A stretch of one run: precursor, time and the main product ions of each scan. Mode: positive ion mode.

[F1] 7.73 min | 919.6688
n	ProductMz	relative abundance
1	919.6706	100
2	917.7250	9
3	916.7040	4
4	640.4203	3
5	639.4191	11
6	621.4868	4
7	599.5034	3
8	575.4963	4
9	321.1571	13
10	249.1327	5

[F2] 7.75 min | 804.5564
n	ProductMz	relative abundance
1	804.5557	93
2	746.4849	26
3	745.4799	62
4	622.4897	40
5	621.4860	91
6	600.5090	12
7	599.5020	31
8	465.2343	11
9	146.9572	100
10	132.0760	9

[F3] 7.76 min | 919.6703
n	ProductMz	relative abundance
1	919.6689	100
2	917.7248	8
3	916.7167	3
4	804.5605	2
5	640.4248	6
6	639.4263	12
7	600.5028	3
8	599.5005	3
9	322.1580	4
10	321.1552	19

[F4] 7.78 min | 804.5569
n	ProductMz	relative abundance
1	804.5582	100
2	746.4860	34
3	745.4802	79
4	623.4958	13
5	622.4873	38
6	621.4857	98
7	600.5039	17
8	599.5029	31
9	146.9574	100
10	86.0652	14

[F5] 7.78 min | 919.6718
n	ProductMz	relative abundance
1	919.6690	100
2	917.7294	6
3	916.7159	3
4	804.5507	3
5	640.4241	5
6	639.4285	12
7	599.4987	3
8	321.1577	16
9	249.1324	3
10	122.0713	2

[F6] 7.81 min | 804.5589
n	ProductMz	relative abundance
1	804.5558	88
2	746.4885	28
3	745.4821	63
4	623.4959	12
5	622.4877	39
6	621.4874	100
7	600.5062	11
8	599.5065	31
9	146.9576	99
10	86.0646	15

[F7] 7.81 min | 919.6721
n	ProductMz	relative abundance
1	919.6697	100
2	917.7216	4
3	916.7228	2
4	915.7039	2
5	640.4300	4
6	639.4266	9
7	322.1593	4
8	321.1550	17
9	249.1299	2
10	122.0685	2

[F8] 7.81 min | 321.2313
n	ProductMz	relative abundance
1	321.2319	22
2	319.2138	5
3	265.1662	27
4	180.1237	11
5	179.1221	100
6	179.0909	5
7	123.0543	37
8	109.0361	12
9	105.0409	6
10	95.0559	8

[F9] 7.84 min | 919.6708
n	ProductMz	relative abundance
1	919.6709	100
2	917.7299	3
3	916.7143	2
4	641.4333	2
5	640.4223	3
6	639.4208	14
7	600.5061	2
8	322.1607	3
9	321.1558	24
10	249.1338	2

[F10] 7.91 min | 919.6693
n	ProductMz	relative abundance
1	919.6685	100
2	917.7339	3
3	916.7189	1
4	641.4272	1
5	640.4272	5
6	639.4230	13
7	322.1586	5
8	321.1560	23
9	250.1325	1
10	249.1339	3

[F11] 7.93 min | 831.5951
n	ProductMz	relative abundance
1	831.5942	100
2	828.6512	2
3	739.4379	3
4	717.4487	4
5	704.6205	10
6	601.5203	3
7	599.4893	2
8	546.3748	2
9	132.0741	4
10	105.0386	3

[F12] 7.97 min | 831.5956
n	ProductMz	relative abundance
1	831.5943	100
2	829.6245	2
3	829.5685	3
4	828.6583	2
5	739.4241	1
6	705.6256	2
7	704.6140	5
8	197.0590	2
9	132.0756	4
10	122.0667	2

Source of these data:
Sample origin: Clitocybe nebularis
Mass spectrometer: impact HD
Run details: material: mushroom fruiting body tissue; extract: methanol; setting: wild collected, mushroom festival, rural
Title: Mount Pisgah Mushrooms 2019 Samples
Tags: Mushrooms, Mount Pisgah
MassIVE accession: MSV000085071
